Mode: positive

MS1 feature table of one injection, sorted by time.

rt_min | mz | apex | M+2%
17.97 | 236.943 | 2.4e1 | -
17.97 | 375.786 | 2.2e1 | -
17.97 | 188.974 | 1.4e1 | -
17.99 | 484.694 | 3.1e1 | -
17.99 | 664.580 | 3.0e1 | -
17.99 | 575.632 | 2.1e1 | -
17.99 | 724.552 | 1.8e1 | -
18.01 | 663.578 | 2.7e1 | -
18.01 | 642.598 | 2.7e1 | -
18.01 | 543.643 | 2.6e1 | -
18.01 | 433.758 | 2.5e1 | -
18.01 | 694.560 | 2.5e1 | -
18.01 | 641.604 | 2.4e1 | -
18.01 | 640.601 | 2.4e1 | -
18.01 | 695.553 | 2.3e1 | -
18.01 | 665.582 | 2.3e1 | -
18.01 | 755.520 | 1.9e1 | -
18.01 | 419.789 | 1.9e1 | -
18.01 | 672.562 | 1.9e1 | -
18.01 | 685.560 | 1.7e1 | -
18.01 | 636.570 | 1.6e1 | -
18.03 | 396.754 | 2.6e1 | -
18.03 | 514.678 | 2.6e1 | -
18.03 | 542.655 | 2.6e1 | -
18.03 | 737.544 | 2.3e1 | -
18.03 | 766.509 | 1.9e1 | -
18.03 | 751.522 | 1.5e1 | -
18.04 | 516.678 | 2.9e1 | -
18.04 | 784.486 | 2.1e1 | -
18.04 | 873.422 | 2.1e1 | -
18.04 | 783.478 | 2.1e1 | -
18.04 | 829.448 | 1.9e1 | -
18.04 | 843.449 | 1.7e1 | -
18.04 | 539.663 | 1.7e1 | -
18.06 | 662.567 | 2.8e1 | -
18.06 | 687.566 | 2.5e1 | -
18.06 | 185.986 | 2.5e1 | -
18.06 | 769.492 | 2.4e1 | -
18.06 | 807.457 | 2.4e1 | -
18.06 | 827.459 | 2.3e1 | -
18.06 | 524.679 | 2.2e1 | -
18.06 | 905.404 | 2.1e1 | -
18.06 | 732.519 | 2.0e1 | -
18.06 | 693.548 | 2.0e1 | -
18.06 | 631.602 | 1.7e1 | -
18.06 | 802.463 | 1.5e1 | -
18.06 | 579.635 | 1.4e1 | -
18.08 | 522.671 | 2.7e1 | -
18.08 | 516.685 | 2.5e1 | -
18.08 | 659.572 | 2.5e1 | -
18.08 | 635.610 | 2.1e1 | -
18.08 | 767.493 | 2.0e1 | -
18.08 | 723.516 | 2.0e1 | -
18.08 | 658.555 | 2.0e1 | -
18.08 | 837.429 | 1.9e1 | -
18.08 | 810.451 | 1.8e1 | -
18.08 | 839.440 | 1.6e1 | -
18.08 | 676.600 | 1.4e1 | -
18.09 | 100.959 | 2.9e1 | -
18.09 | 541.656 | 2.6e1 | -
18.09 | 814.462 | 1.9e1 | -
18.11 | 778.482 | 2.4e1 | -
18.11 | 176.972 | 2.2e1 | -
18.11 | 689.565 | 2.1e1 | -
18.13 | 153.961 | 1.8e1 | -
18.14 | 540.645 | 1.9e1 | -
18.14 | 589.649 | 1.6e1 | -
18.14 | 831.475 | 1.5e1 | -
18.16 | 706.555 | 2.3e1 | -
18.16 | 110.978 | 2.2e1 | -
18.16 | 683.556 | 2.0e1 | -
18.18 | 549.654 | 2.7e1 | -
18.18 | 542.649 | 2.5e1 | -
18.18 | 764.519 | 1.2e1 | -
18.20 | 267.903 | 2.1e1 | -
18.20 | 431.740 | 1.7e1 | -
18.20 | 566.660 | 1.5e1 | -
18.21 | 248.862 | 1.9e1 | -
18.21 | 520.693 | 1.9e1 | -
18.21 | 386.848 | 1.7e1 | -
18.21 | 422.761 | 1.5e1 | -
18.23 | 142.959 | 2.2e1 | -
18.23 | 296.880 | 2.1e1 | -
18.23 | 339.824 | 2.0e1 | -
18.23 | 195.916 | 1.6e1 | -
18.23 | 653.592 | 1.4e1 | -
18.23 | 624.559 | 1.2e1 | -
18.23 | 599.629 | 1.1e1 | -
18.25 | 187.967 | 2.1e1 | -
18.25 | 690.562 | 1.7e1 | -
18.25 | 453.791 | 1.5e1 | -
18.25 | 415.751 | 1.4e1 | -
18.25 | 183.968 | 1.1e1 | -
18.28 | 548.660 | 2.5e1 | -
18.28 | 161.974 | 2.3e1 | -
18.28 | 345.902 | 1.3e1 | -
18.30 | 549.643 | 1.8e1 | -
18.30 | 102.961 | 1.7e1 | -
18.30 | 436.773 | 1.4e1 | -
18.30 | 155.975 | 1.3e1 | -
18.30 | 761.518 | 1.2e1 | -
18.30 | 678.580 | 1.0e1 | -
18.33 | 158.008 | 1.8e1 | -
18.33 | 385.844 | 1.7e1 | -
18.33 | 133.977 | 1.6e1 | -
18.33 | 435.763 | 1.5e1 | -
18.33 | 390.913 | 1.3e1 | -
18.33 | 770.491 | 1.0e1 | -
18.35 | 332.848 | 2.9e1 | -
18.37 | 303.873 | 2.8e1 | -
18.37 | 431.757 | 1.8e1 | -
18.37 | 236.947 | 1.8e1 | -
18.37 | 135.971 | 1.3e1 | -
18.38 | 550.667 | 1.8e1 | -
18.38 | 124.961 | 1.7e1 | -
18.38 | 153.962 | 1.2e1 | -
18.40 | 383.844 | 1.6e1 | -
18.40 | 664.584 | 1.2e1 | -
18.40 | 578.634 | 1.0e1 | -
18.42 | 161.970 | 2.0e1 | -
18.42 | 340.814 | 1.1e1 | -
18.42 | 664.572 | 1.0e1 | -
18.42 | 724.551 | 8.1e0 | -
18.45 | 545.645 | 1.8e1 | -
18.45 | 448.775 | 1.6e1 | -
18.45 | 643.594 | 1.2e1 | -
18.45 | 463.713 | 7.1e0 | -
18.47 | 113.940 | 2.4e1 | -
18.47 | 439.776 | 2.2e1 | -
18.47 | 449.766 | 2.0e1 | -
18.47 | 119.957 | 9.1e0 | -
18.48 | 552.657 | 1.3e1 | -
18.50 | 404.751 | 3.0e1 | -
18.50 | 386.836 | 1.7e1 | -
18.50 | 384.847 | 1.7e1 | -
18.50 | 252.862 | 1.2e1 | -
18.50 | 550.648 | 1.1e1 | -
18.50 | 720.531 | 9.1e0 | -
18.52 | 155.975 | 1.9e1 | -
18.52 | 195.915 | 1.9e1 | -
18.52 | 188.981 | 1.1e1 | -
18.55 | 407.756 | 2.6e1 | -
18.55 | 185.992 | 2.2e1 | -
18.55 | 380.845 | 2.0e1 | -
18.55 | 509.690 | 9.1e0 | -
18.57 | 332.852 | 2.1e1 | -
18.57 | 433.746 | 1.7e1 | -
18.57 | 541.662 | 1.4e1 | -
18.57 | 286.858 | 1.3e1 | -
18.57 | 392.907 | 8.1e0 | -
18.59 | 257.855 | 2.0e1 | -
18.59 | 330.846 | 1.8e1 | -
18.59 | 546.679 | 1.7e1 | -
18.59 | 459.819 | 1.2e1 | -
18.59 | 398.755 | 1.1e1 | -
18.60 | 253.854 | 1.6e1 | -
18.60 | 413.765 | 1.2e1 | -
18.62 | 138.975 | 2.8e1 | -
18.62 | 347.904 | 1.0e1 | -
18.64 | 291.841 | 3.0e1 | -
18.64 | 149.948 | 1.8e1 | -
18.64 | 584.646 | 8.1e0 | -
18.65 | 462.711 | 9.1e0 | -
18.67 | 297.088 | 2.7e1 | -
18.67 | 400.747 | 1.2e1 | -
18.67 | 550.686 | 1.1e1 | -
18.67 | 248.867 | 1.1e1 | -
18.67 | 178.997 | 9.1e0 | -
18.69 | 258.858 | 2.0e1 | -
18.69 | 163.099 | 1.0e1 | -
18.71 | 146.958 | 2.7e1 | -
18.71 | 306.870 | 1.6e1 | -
18.71 | 482.748 | 9.1e0 | -
18.72 | 448.759 | 1.9e1 | -
18.72 | 399.749 | 1.7e1 | -
18.72 | 437.748 | 1.5e1 | -
18.72 | 449.762 | 1.4e1 | -
18.72 | 423.911 | 1.3e1 | -
18.72 | 728.545 | 9.0e0 | -
18.74 | 431.728 | 1.7e1 | -
18.74 | 447.758 | 1.7e1 | -
18.74 | 195.915 | 1.4e1 | -
18.76 | 102.969 | 2.1e1 | -
18.76 | 341.826 | 2.0e1 | -
18.77 | 337.833 | 1.1e1 | -
18.77 | 729.553 | 7.1e0 | -
18.79 | 223.063 | 2.0e1 | -
18.79 | 434.747 | 1.6e1 | -
18.79 | 128.028 | 6.1e0 | -
18.81 | 185.987 | 2.1e1 | -
18.81 | 118.944 | 1.3e1 | -
18.81 | 244.881 | 1.3e1 | -
18.82 | 281.053 | 2.1e1 | -
18.82 | 108.967 | 1.9e1 | -
18.82 | 450.754 | 1.9e1 | -
18.82 | 439.758 | 1.4e1 | -
18.82 | 543.670 | 1.2e1 | -
18.82 | 556.675 | 1.0e1 | -
18.82 | 153.960 | 1.0e1 | -
18.82 | 299.078 | 9.1e0 | -
